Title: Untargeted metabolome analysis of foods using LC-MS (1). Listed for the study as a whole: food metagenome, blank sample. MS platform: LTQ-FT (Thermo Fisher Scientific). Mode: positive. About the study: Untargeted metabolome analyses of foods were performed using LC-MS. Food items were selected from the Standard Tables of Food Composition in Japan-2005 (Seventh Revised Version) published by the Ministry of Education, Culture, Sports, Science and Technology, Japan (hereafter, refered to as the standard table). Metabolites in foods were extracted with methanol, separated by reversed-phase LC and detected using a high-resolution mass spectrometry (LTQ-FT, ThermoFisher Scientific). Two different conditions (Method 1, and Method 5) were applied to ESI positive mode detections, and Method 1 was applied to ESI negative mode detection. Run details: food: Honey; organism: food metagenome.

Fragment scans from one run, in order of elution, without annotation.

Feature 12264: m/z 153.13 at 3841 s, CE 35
strong (>30%): 135.0595
medium (5-30%): 92.9308 106.9790 70.9111
weak (<5%): 95.0394 80.9597 109.0560 110.9426

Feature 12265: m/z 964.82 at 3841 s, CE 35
strong (>30%): 952.0562 865.5018 928.5237 874.1314 678.8196
medium (5-30%): 868.0468 626.0646 773.0585

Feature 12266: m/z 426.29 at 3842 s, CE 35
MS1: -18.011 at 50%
strong (>30%): 335.9272 408.3454 411.3252 409.1456 318.3575 390.1643
medium (5-30%): 297.2602 384.7905 417.2877 312.2865 239.0528 240.8201 324.0231 393.2809 355.0061 147.1123 164.0948 357.3715 298.3424 247.2099 399.2862 341.0654

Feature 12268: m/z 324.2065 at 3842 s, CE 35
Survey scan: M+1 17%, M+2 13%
strong (>30%): 268.2358
weak (<5%): 212.1359 306.1028

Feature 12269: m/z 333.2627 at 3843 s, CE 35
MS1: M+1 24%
strong (>30%): 315.1143 297.1511
medium (5-30%): 279.0813 251.2763 243.1953
weak (<5%): 303.0581 223.1227 277.0971 287.1716 215.9719 285.2839 315.8078 164.9124 269.3397

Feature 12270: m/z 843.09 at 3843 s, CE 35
strong (>30%): 781.7419 693.4045 548.7312 663.1132 822.7538 694.0536 825.7965 599.4700

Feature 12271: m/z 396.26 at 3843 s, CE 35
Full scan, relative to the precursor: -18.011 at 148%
strong (>30%): 378.1447 306.0180
medium (5-30%): 291.1025 387.3959 242.1910 379.3663 386.7322 295.1643 355.2251 343.2095 195.1861 285.1679 352.1790
weak (<5%): 350.1514

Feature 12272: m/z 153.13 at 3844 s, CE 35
strong (>30%): 134.9790
medium (5-30%): 92.9244 106.9545
weak (<5%): 108.9752 95.0273 80.9875

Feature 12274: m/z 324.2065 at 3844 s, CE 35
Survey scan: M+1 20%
strong (>30%): 268.2297
medium (5-30%): 306.1184
weak (<5%): 212.1468 296.1724

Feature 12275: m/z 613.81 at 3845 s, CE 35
strong (>30%): 595.3349 598.8975 466.4095 577.8220 442.3983 493.1009 311.2495 346.3071 434.1190 604.3168 559.2072
medium (5-30%): 596.2173 261.1064 535.6626 433.4062 553.5203 531.6265 394.1141 411.4898 585.4360 428.1379 483.0535

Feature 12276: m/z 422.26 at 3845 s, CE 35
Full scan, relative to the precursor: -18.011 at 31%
strong (>30%): 404.2967 386.9014 391.0431 283.1742 351.3374 405.2246 369.3510 242.3002
medium (5-30%): 327.0225 337.3517 361.1713 413.7158 305.0649 249.1190 333.2145 255.2632 362.3043 378.3985 322.8168 282.2265 332.3125 195.1400

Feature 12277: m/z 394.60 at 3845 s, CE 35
strong (>30%): 377.3404 376.2792
medium (5-30%): 257.8615 358.3727
weak (<5%): 348.0667 341.1559 349.3394 353.6937 225.9565 214.0872 363.0798 221.0196 307.2350 271.0977 237.0973 281.3282 286.3054 336.1040 187.1537 366.2920 330.6637 275.2069

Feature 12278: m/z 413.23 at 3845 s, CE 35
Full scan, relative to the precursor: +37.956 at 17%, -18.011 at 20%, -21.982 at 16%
strong (>30%): 395.2651
medium (5-30%): 285.1516 297.2803 301.2434 377.2111 237.1195 396.3899 325.0859 327.1181 313.1112 372.2571 213.2562 311.0685 353.3717 319.1688 254.1544 235.0375 257.1574 382.8969 208.9536 271.3052 354.0504

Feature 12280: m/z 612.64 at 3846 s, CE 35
strong (>30%): 576.5286 433.0701 593.9598 400.1576
medium (5-30%): 508.3924 567.5053 598.1542 552.0746 227.1112 580.3431 530.9110 597.3625 323.1426 471.1098

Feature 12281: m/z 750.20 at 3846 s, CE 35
strong (>30%): 732.2453 577.3792 530.0726 603.0544 357.2038 544.3444 527.9109 659.6711 582.8498 569.9802 628.2068
medium (5-30%): 699.1770 630.4588 509.3326 655.8023 433.2614 725.0931 475.4307 417.9713

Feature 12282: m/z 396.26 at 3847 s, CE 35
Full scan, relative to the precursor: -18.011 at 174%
strong (>30%): 378.2442 379.3082
medium (5-30%): 360.2595 377.4597 338.2362 347.1188 275.7972 366.0616 336.1441
weak (<5%): 167.1585 163.1685 358.9825 159.1575 305.6912 237.2538

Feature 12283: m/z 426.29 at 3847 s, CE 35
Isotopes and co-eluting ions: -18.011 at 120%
strong (>30%): 409.3286 335.7102 408.1505 417.4169 246.9468 347.8370 307.0822 390.2443
medium (5-30%): 338.1914 407.3932 384.9580

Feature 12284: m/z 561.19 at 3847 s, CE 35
strong (>30%): 544.2994 543.2425 501.6106 465.1768 204.0384
medium (5-30%): 499.4202 419.3214 294.7042 355.2721 331.7223 408.2991 542.2180 424.9233 404.9347 471.3217 488.4651 525.0557 519.1509 516.4094 511.2506 385.2329 363.1028

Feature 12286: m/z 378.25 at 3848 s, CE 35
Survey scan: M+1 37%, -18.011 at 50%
strong (>30%): 360.2419 342.7370
medium (5-30%): 181.1320 361.2695 332.3184 288.2940 144.8540 148.9229 324.2089 281.3516 318.1478 210.2590 295.9576 350.3823 347.8116 289.2213 198.1934 333.2299 369.7178 297.7703 135.0842 201.0367

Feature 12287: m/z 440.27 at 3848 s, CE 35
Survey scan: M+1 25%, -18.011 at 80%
strong (>30%): 422.2737 349.9988
medium (5-30%): 387.0397 405.0431 408.7784 353.0933 423.2298 410.0023 421.1975 277.2467 149.0688 377.2321 351.2698 368.1605 295.3644 396.9297 130.8880 301.2687 394.1859 389.3009
weak (<5%): 127.0688 367.3998

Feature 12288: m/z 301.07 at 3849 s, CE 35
strong (>30%): 286.1396
medium (5-30%): 287.1101 283.0890
weak (<5%): 255.2330 241.1206

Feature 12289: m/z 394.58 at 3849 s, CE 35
strong (>30%): 377.3222 376.3648
medium (5-30%): 166.1506 313.1686 358.1433 278.1602 122.8979 345.8120 303.3272 331.1084 385.6571 226.0249
weak (<5%): 214.1727 265.2276 301.1890 269.0457 348.2471 336.3130 359.2068 220.2125 350.2866 340.7160

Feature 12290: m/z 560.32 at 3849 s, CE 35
strong (>30%): 519.1075 525.1122 488.0077 543.0508 284.3068 542.3515 511.5361 551.3235 510.5955
medium (5-30%): 258.0037

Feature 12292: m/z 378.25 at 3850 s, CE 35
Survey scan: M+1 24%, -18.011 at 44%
strong (>30%): 361.2511 360.2930 342.1545
medium (5-30%): 308.0563 210.1028 212.8578 152.9249 343.0134 123.1129 145.0860 346.7910 149.1443 181.7967 178.2126 288.0543 162.0339 142.9855 155.0714 358.0447 317.2605 182.9903
weak (<5%): 221.2090

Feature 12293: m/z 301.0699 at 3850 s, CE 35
strong (>30%): 286.0802
medium (5-30%): 287.1642 282.9564
weak (<5%): 265.0417 173.1434 255.2164 179.9979 292.2792 218.0582

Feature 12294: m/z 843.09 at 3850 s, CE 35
strong (>30%): 799.4316 813.9048 540.3357 783.5131 479.3650 556.3480 717.0815 800.5655 382.8339 376.0864 339.1905
medium (5-30%): 498.4214 645.0527 601.9920 807.1957 247.0676 407.3503 578.0171 782.4545

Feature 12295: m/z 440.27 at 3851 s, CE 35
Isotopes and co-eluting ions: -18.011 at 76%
strong (>30%): 422.1880
medium (5-30%): 353.3801 394.0138 221.0728 430.7617 189.0313 410.2017 404.8983 302.2775 143.0659 209.2058 338.7909 301.2016 425.3531 271.9824 334.3450 423.0912 345.1067 341.2386 241.1661 160.9122 376.3256

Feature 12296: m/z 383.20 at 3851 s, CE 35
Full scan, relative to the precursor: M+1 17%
strong (>30%): 365.3199
medium (5-30%): 295.1954 293.1365 325.2227 337.4087 237.1695 193.1982 342.1657 309.3218 195.0698 249.2391 375.1642 206.0317 351.2487 239.2497 305.0614 251.2332 263.1332 207.9289 240.9587
weak (<5%): 277.1910 257.2753

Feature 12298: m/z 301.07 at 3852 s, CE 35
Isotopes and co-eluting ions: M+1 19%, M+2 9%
strong (>30%): 286.0571
medium (5-30%): 287.1392 283.1887
weak (<5%): 282.1852 273.0716

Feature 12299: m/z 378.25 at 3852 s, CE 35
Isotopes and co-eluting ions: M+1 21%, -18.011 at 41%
strong (>30%): 360.1273 361.2530 343.0005
medium (5-30%): 342.3391 133.0755 252.1853 288.1043 140.9090 270.3138 171.1121 347.7247 216.7753 337.0609 225.8452 124.9088 182.9102 311.1493 231.1877 131.1359 195.0266 191.2251 357.4313

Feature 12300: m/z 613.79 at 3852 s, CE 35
strong (>30%): 595.3278 306.7714 486.9252 451.4233 553.3411 347.2042 343.2679 590.5709 572.9333 378.9532 452.3032 426.8152
medium (5-30%): 204.9108 551.5615 494.2558 443.2067 481.3468 277.3193 525.5250 354.8929 433.1099 279.1420

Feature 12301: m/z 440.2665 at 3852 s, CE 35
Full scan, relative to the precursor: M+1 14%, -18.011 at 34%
strong (>30%): 422.4134 355.1248 423.6600
medium (5-30%): 399.2184 395.3214 369.2411 168.9543 321.2777 280.0793 404.9310 147.1407 135.1575 419.9649 268.1000 249.3033 345.2989 378.0188

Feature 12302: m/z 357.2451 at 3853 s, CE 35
strong (>30%): 339.2298
medium (5-30%): 283.2781
weak (<5%): 265.2300 348.1260 269.0890 227.0477 161.0934 267.2949 269.7742 172.9193 301.0930 261.2993 327.0814 198.8961 215.2689 225.2716 315.8688 311.0670

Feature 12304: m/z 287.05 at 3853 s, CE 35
strong (>30%): 269.1187 241.0349 213.1814 164.9816 258.0599 153.0312
medium (5-30%): 231.0630 259.0574 225.1791 197.1356 165.9427 132.8906 120.8342 268.1149 242.2225 214.1562 157.0244 204.7611 202.9541 251.0320 171.0973 260.2388

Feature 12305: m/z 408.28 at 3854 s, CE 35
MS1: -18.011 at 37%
strong (>30%): 391.1726 214.1426
medium (5-30%): 362.7180 351.4100 286.8509 389.9137 379.0286 169.0671 176.9680 195.2179 355.1256 344.3788 254.1019 347.2537 284.0881 378.1595 251.3165 199.1455 333.1810 250.2257 166.0258 235.8710

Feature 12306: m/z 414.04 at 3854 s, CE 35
strong (>30%): 323.9954 395.3078 396.2256
medium (5-30%): 354.7909 313.2003 353.1955 405.3694 294.0955 339.7557 373.1269 367.3238 396.9666 337.1562 377.4120 326.3671 322.1577 368.2440 311.1761 306.0984 379.2642 301.1181
weak (<5%): 241.2305

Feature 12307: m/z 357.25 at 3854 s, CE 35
strong (>30%): 339.2369
medium (5-30%): 321.3155
weak (<5%): 245.2346 268.9004 243.1340 267.1542 263.2816 348.4015 230.7669 146.9805 326.1894 241.1867 278.0244 311.2246 255.1753

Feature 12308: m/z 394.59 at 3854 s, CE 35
strong (>30%): 376.2551 377.4220
medium (5-30%): 341.2422 366.4034 269.2723 333.2213 353.1181 215.1332 246.0465 320.2961
weak (<5%): 336.9715 335.3459 181.0047 226.2818 375.2375 305.1965 291.2242 271.1451 194.9569 191.2148 319.2630 179.8281

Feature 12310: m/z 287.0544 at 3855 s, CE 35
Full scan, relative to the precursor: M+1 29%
strong (>30%): 257.9933 225.8196 152.9362 269.0326 253.2498 213.0533 143.0512
medium (5-30%): 165.1032 147.1099 231.2474 214.2367 250.9814 134.9638

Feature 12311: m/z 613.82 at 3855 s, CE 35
strong (>30%): 353.1545 468.7776 397.9822 450.1102 551.1481 567.3624 451.1989 488.4261
medium (5-30%): 495.4448 282.9816 560.0594 492.3608 536.6110

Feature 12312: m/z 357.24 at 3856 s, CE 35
strong (>30%): 339.2942 321.3156
medium (5-30%): 348.4071 263.1978 283.0479
weak (<5%): 245.1657 299.1531 325.0999 313.1920 226.9378 186.9927 272.9682 241.1709 311.3870 149.1242 189.1104 179.0510 164.9925 185.0744 282.2918 271.1028

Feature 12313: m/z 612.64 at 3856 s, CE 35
strong (>30%): 523.2476 431.2740 532.5506 576.3247 566.1041 594.2965 488.5480 597.2200
medium (5-30%): 358.8497 347.0785 451.4935 265.2430

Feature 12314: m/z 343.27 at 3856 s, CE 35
strong (>30%): 325.3199
medium (5-30%): 307.3532
weak (<5%): 289.0029 326.0962 308.0614 309.3404 279.1466 211.0681 109.0645 301.0590 171.1501 172.9521 185.2218 248.9734 283.3344 161.1286 276.2273 130.8993 191.1911

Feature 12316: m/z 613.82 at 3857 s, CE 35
strong (>30%): 595.2783 528.0084 577.8263 533.3545 480.4232 495.3746 434.2399 465.5237
medium (5-30%): 487.3775 322.1910 531.2907

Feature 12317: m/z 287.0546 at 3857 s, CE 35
strong (>30%): 269.2388 153.0623 212.9843 251.0482 259.1985
medium (5-30%): 241.2982 144.8287 223.0250 171.2163 128.8832 221.2176 165.0912

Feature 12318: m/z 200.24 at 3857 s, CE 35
strong (>30%): 191.0179 155.0738 158.8528
medium (5-30%): 182.0522 170.0953 70.8985 146.0600 84.9295 179.1607
weak (<5%): 99.0406 160.8912 176.0399

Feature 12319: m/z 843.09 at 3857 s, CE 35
strong (>30%): 736.3923 797.4031
medium (5-30%): 357.7749 686.7477 725.5966 743.5231 485.0418 824.3224 825.4246 789.8632 685.1143 541.1241 810.4636

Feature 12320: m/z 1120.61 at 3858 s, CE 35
strong (>30%): 1102.4340 787.6012 1088.0374 1093.0774 790.6390 1020.4554 1030.5310
medium (5-30%): 1103.1783 990.2734 878.1761

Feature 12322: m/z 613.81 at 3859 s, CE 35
strong (>30%): 595.3168
medium (5-30%): 342.1907 375.7775 596.4171 587.7756 537.3032 591.2692 568.0776 473.2476 599.2136 469.4807 308.0917 437.5354 527.1979 558.1218 468.3638 577.4073 554.0869 578.4907 385.7637 488.4426 401.3845

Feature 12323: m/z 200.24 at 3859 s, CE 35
strong (>30%): 191.0992
medium (5-30%): 155.0285 182.1263 158.8920 170.0324 70.8834 84.8665
weak (<5%): 164.0629 197.0959 170.9370 167.1898 191.7725 126.0546 168.9818 121.9485

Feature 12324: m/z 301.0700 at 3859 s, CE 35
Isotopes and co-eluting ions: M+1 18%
strong (>30%): 287.1119
medium (5-30%): 286.2036 288.1874
weak (<5%): 284.1930 284.9183 283.2016 292.9566

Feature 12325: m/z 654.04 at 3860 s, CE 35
strong (>30%): 639.1621 640.2321
medium (5-30%): 638.3810 611.2878
weak (<5%): 610.0624 636.3292 341.1062 621.0241 626.2310 635.5785 627.4203 622.1515 548.6695 594.4275 489.2822 355.2370

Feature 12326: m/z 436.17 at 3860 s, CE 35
strong (>30%): 418.2350
medium (5-30%): 408.2291 374.2302
weak (<5%): 270.1527 400.2328 345.9880 419.3342 318.1464 421.4434 401.1150 325.1968

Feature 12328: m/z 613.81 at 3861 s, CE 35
strong (>30%): 595.5018 596.5529 517.4765
medium (5-30%): 523.2927 499.3616 570.7736 308.0410 341.1832 283.8309 438.5104 569.3358 551.7159 508.8401 477.3641 307.2508 610.2092 567.4517 571.9069 234.0760 537.5402 371.4595 510.2104

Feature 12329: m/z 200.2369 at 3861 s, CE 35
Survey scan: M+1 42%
strong (>30%): 191.0132 170.0627 158.8691 154.9525 85.0730 182.2119
medium (5-30%): 71.0324 161.0780
weak (<5%): 183.1012 154.1015 164.0517 172.1492 97.0681 129.1068 126.0864 82.8886

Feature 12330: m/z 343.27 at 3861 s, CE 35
strong (>30%): 325.3082
medium (5-30%): 307.2522
weak (<5%): 259.0736 289.2223 265.1516 294.2208 315.0681 308.2831 270.7952 215.1096 241.0720 287.1451 255.1617 200.1059

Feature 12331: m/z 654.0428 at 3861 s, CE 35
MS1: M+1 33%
strong (>30%): 639.1811 640.2595
medium (5-30%): 638.5117 610.1309 611.2264 622.3646
weak (<5%): 341.2658 342.0930 354.0745 515.3619 588.7658 372.9296 490.0153 635.4604 621.3773 208.8455

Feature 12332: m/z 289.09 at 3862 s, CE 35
strong (>30%): 271.1095 253.0733 280.0229
medium (5-30%): 126.8900 163.0963 169.1504 198.9348 243.1330 172.9687 247.0754 177.0917 215.1816 231.1519 229.2007 203.2118 261.1271
weak (<5%): 223.0976 105.9664 227.0903 174.8862 241.0263 197.1302

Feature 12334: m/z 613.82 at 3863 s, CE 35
strong (>30%): 285.1555 594.8706
medium (5-30%): 554.2524 586.0871 585.0499 568.8285 603.9985

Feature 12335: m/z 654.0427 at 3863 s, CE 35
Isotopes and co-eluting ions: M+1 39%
strong (>30%): 639.1688 640.1558
medium (5-30%): 638.4663 610.1738 641.2049
weak (<5%): 340.9626 621.2534 636.1260 635.3432 611.1511 622.1356 637.3433 596.5309 597.3668 564.1603 609.1978

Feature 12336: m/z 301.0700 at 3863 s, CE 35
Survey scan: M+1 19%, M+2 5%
strong (>30%): 287.0909
medium (5-30%): 286.2322 288.1729
weak (<5%): 284.8953 283.9126 274.0571 271.0872 214.0628 166.8495

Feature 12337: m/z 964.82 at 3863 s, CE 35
strong (>30%): 874.5243 883.0580 621.9917 929.3613 556.5323 825.9591 799.1554 906.7188 876.5474 370.1146 792.4643 819.6203
medium (5-30%): 941.6125 855.7059 947.3361 843.8746

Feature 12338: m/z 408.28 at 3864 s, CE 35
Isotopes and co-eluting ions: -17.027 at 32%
strong (>30%): 390.6811 372.4433 391.3029 185.9987 348.4010 349.2008
medium (5-30%): 253.8019 216.2772 326.3012 232.1429 141.1478 205.1393 357.8673 311.3449 235.2898 367.0856 271.0699 221.0681 338.6850 135.1572 364.0091 180.8211
